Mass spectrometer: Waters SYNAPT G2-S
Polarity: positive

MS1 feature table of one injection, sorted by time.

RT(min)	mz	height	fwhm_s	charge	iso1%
1.52	248.126	9.9e2	9	-	-
1.52	252.107	9.7e2	12	-	-
1.52	226.180	9.4e2	7	-	-
1.52	301.125	8.6e2	16	-	-
1.52	178.123	8.6e2	15	-	-
1.52	200.128	7.6e2	12	-	-
1.52	150.112	7.5e2	7	-	-
1.52	194.153	7.3e2	10	-	-
1.52	260.185	7.3e2	34	-	-
1.52	254.139	7.0e2	10	-	-
1.52	265.122	6.9e2	18	-	-
1.52	140.034	6.8e2	10	-	-
1.52	332.114	6.7e2	14	-	-
1.52	194.129	6.6e2	7	-	-
1.52	439.098	6.5e2	14	-	-
1.52	159.007	6.5e2	17	-	-
1.52	168.079	6.1e2	5	-	-
1.52	229.154	6.1e2	16	-	-
1.52	189.127	5.6e2	11	-	-
1.52	222.150	5.5e2	8	-	-
1.52	234.148	5.2e2	17	-	-
1.53	612.179	2.2e3	32	-	-
1.53	284.330	2.0e3	80	-	-
1.53	192.138	1.4e3	7	-	-
1.53	148.112	1.1e3	8	-	-
1.53	283.108	8.2e2	12	-	-
1.53	224.128	7.8e2	15	-	-
1.53	173.092	7.5e2	9	-	-
1.53	360.146	6.8e2	9	-	-
1.53	127.086	6.8e2	7	-	-
1.53	779.145	6.0e2	14	-	-
1.53	158.117	6.0e2	9	-	-
1.53	230.247	5.9e2	23	-	-
1.53	180.138	5.9e2	22	-	-
1.53	109.076	5.7e2	12	-	-
1.53	191.106	5.4e2	11	-	-
1.53	169.097	5.2e2	23	-	-
1.55	334.337	2.5e3	29	-	-
1.55	135.091	1.8e3	4	-	-
1.55	143.073	1.4e3	5	-	-
1.55	190.086	1.4e3	9	-	-
1.55	143.082	9.9e2	16	-	-
1.55	117.070	8.4e2	6	-	-
1.55	143.031	8.2e2	16	-	-
1.55	156.102	8.1e2	14	-	-
1.55	283.074	7.9e2	16	-	-
1.55	241.272	5.6e2	19	-	-
1.57	486.501	2.9e3	74	1	44
1.57	550.626	1.7e3	24	-	-
1.57	163.122	1.4e3	11	-	-
1.57	208.133	6.6e2	26	-	-
1.57	211.144	5.5e2	12	-	-
1.59	244.117	1.6e3	20	-	-
1.59	170.117	1.4e3	7	-	-
1.59	246.049	1.3e3	19	-	-
1.59	537.163	9.5e2	70	-	-
1.59	262.024	8.2e2	22	-	-
1.59	207.149	8.0e2	11	-	-
1.59	146.154	7.6e2	4	-	-
1.59	326.378	7.0e2	11	-	-
1.59	127.123	5.6e2	12	-	-
1.60	248.148	1.6e3	14	-	-
1.60	200.164	8.4e2	16	-	-
1.60	175.987	6.3e2	32	-	-
1.60	344.152	5.3e2	15	-	-
1.62	611.182	2.7e3	83	-	-
1.62	613.179	8.5e2	37	-	-
1.62	109.101	6.7e2	17	-	-
1.65	240.268	2.3e3	31	-	-
1.65	362.368	2.2e3	24	-	-
1.65	515.535	2.0e3	31	-	-
1.65	152.107	1.6e3	28	-	-
1.65	200.106	1.0e3	9	-	-
1.65	106.028	9.7e2	19	-	-
1.65	208.096	9.5e2	7	-	-
1.65	132.101	9.4e2	8	-	-
1.65	119.060	5.6e2	17	-	-
1.65	229.118	5.2e2	13	-	-
1.67	146.117	1.1e3	9	-	-
1.67	122.047	1.0e3	17	-	-
1.67	207.115	9.0e2	11	-	-
1.67	285.333	5.3e2	33	-	-
1.68	147.091	1.2e3	8	-	-
1.68	230.075	8.6e2	14	-	-
1.70	137.107	1.2e3	13	-	-
1.70	124.039	7.0e2	24	-	-
1.70	245.126	5.9e2	21	-	-
1.72	150.091	1.1e3	6	-	-
1.72	191.120	7.6e2	5	-	-
1.73	184.133	1.3e3	5	-	-
1.73	293.029	1.0e3	30	-	-
1.73	551.629	9.5e2	29	-	-
1.73	337.118	5.7e2	12	-	-
1.75	169.133	2.5e3	6	-	-
1.75	309.002	1.0e3	20	-	-
1.75	193.133	6.0e2	14	-	-
1.77	126.091	6.4e2	9	-	-
1.77	538.161	6.4e2	21	1	56
1.79	254.015	5.8e2	9	-	-
1.79	551.633	5.6e2	16	-	-
1.80	137.065	7.0e2	17	-	-
1.80	143.089	5.8e2	20	-	-
1.80	403.135	5.3e2	19	-	-
1.82	152.022	1.6e3	33	-	-
1.82	180.149	9.3e2	5	-	-
1.84	178.134	1.2e3	7	-	-
1.84	835.243	8.0e2	13	-	-
1.84	297.121	5.7e2	19	-	-
1.87	136.048	2.4e3	32	-	-
1.87	240.002	1.7e3	27	1	14
1.87	151.076	1.2e3	10	-	-
1.89	210.185	2.0e3	8	-	-
1.89	457.014	6.0e2	15	-	-
1.89	164.106	5.3e2	6	-	-
1.92	149.071	8.5e2	5	-	-
1.92	193.133	8.4e2	7	-	-
1.92	224.016	8.4e2	30	-	-
1.92	331.070	8.2e2	19	-	-
1.92	218.012	5.4e2	31	-	-
1.93	181.133	1.2e3	6	-	-
1.95	206.045	2.4e3	29	-	-
1.95	154.061	7.1e2	32	-	-
1.95	209.127	6.6e2	17	-	-
1.97	188.073	2.0e3	9	-	-
1.97	146.117	1.2e3	10	-	-
1.97	128.106	1.2e3	5	-	-
1.97	141.101	7.2e2	11	-	-
1.97	212.034	6.1e2	28	-	-
1.99	834.248	7.0e2	10	-	-
2.00	291.044	2.0e3	32	-	-
2.00	255.976	1.3e3	25	-	-
2.02	124.075	7.1e2	7	-	-
2.04	115.062	9.6e2	31	-	-
2.07	495.043	1.5e3	15	1	22
2.09	118.122	2.5e3	6	-	-
2.09	496.337	1.0e3	6	-	-
2.11	224.029	1.6e3	28	-	-
2.11	419.049	8.0e2	22	-	-
2.11	445.111	7.6e2	16	-	-
2.11	447.137	6.3e2	18	-	-
2.11	415.035	5.5e2	14	-	-
2.11	419.132	5.3e2	9	-	-
2.12	316.210	2.6e3	21	-	-
2.12	149.059	2.0e3	6	-	-
2.12	134.060	1.8e3	6	-	-
2.12	129.102	1.6e3	5	-	-
2.12	541.092	1.1e3	25	-	-
2.12	106.065	7.3e2	9	-	-
2.12	350.085	7.1e2	11	-	-
2.12	127.071	6.2e2	20	-	-
2.12	333.050	6.1e2	15	-	-
2.12	188.054	5.8e2	8	-	-
2.14	169.133	1.8e3	7	-	-
2.14	154.072	1.8e3	8	-	-
2.14	227.138	1.8e3	7	-	-
2.14	293.074	1.3e3	16	1	33
2.14	252.158	1.3e3	14	-	-
2.14	371.165	1.1e3	15	-	-
2.14	399.125	1.1e3	16	-	-
2.14	148.075	1.0e3	26	-	-
2.14	210.086	8.8e2	9	-	-
2.14	126.077	7.8e2	8	-	-
2.14	205.097	7.6e2	36	-	-
2.14	151.097	7.4e2	9	-	-
2.14	140.070	7.2e2	6	-	-
2.14	688.193	7.1e2	9	-	-
2.14	268.153	6.9e2	10	-	-
2.14	208.133	6.7e2	8	-	-
2.14	301.124	6.2e2	8	-	-
2.14	328.210	5.9e2	24	-	-
2.16	301.212	2.8e3	11	-	-
2.16	280.091	1.8e3	10	-	-
2.16	270.093	1.8e3	11	-	-
2.16	216.122	1.7e3	23	-	-
2.16	515.206	1.6e3	5	-	-
2.16	281.089	1.5e3	6	-	-
2.16	296.062	1.5e3	7	-	-
2.16	226.143	1.5e3	24	-	-
2.16	202.047	1.3e3	11	-	-
2.16	374.252	1.2e3	22	-	-
2.16	415.099	1.1e3	12	-	-
2.16	271.046	9.8e2	9	-	-
2.16	309.047	9.6e2	13	-	-
2.16	286.068	8.4e2	12	-	-
2.16	427.171	8.2e2	9	-	-
2.16	184.108	8.1e2	9	-	-
2.16	264.037	7.9e2	8	-	-
2.16	248.127	7.7e2	23	-	-
2.16	278.135	7.4e2	10	-	-
2.16	214.106	6.7e2	22	-	-
2.16	280.114	6.1e2	9	-	-
2.16	282.109	6.0e2	17	-	-
2.16	293.149	6.0e2	9	-	-
2.16	220.133	5.9e2	19	-	-
2.16	294.109	5.9e2	5	-	-
2.16	240.102	5.8e2	12	-	-
2.16	209.116	5.2e2	11	-	-
2.19	313.031	2.9e3	12	-	-
2.19	255.072	2.0e3	15	1	22
2.19	320.095	2.0e3	9	-	-
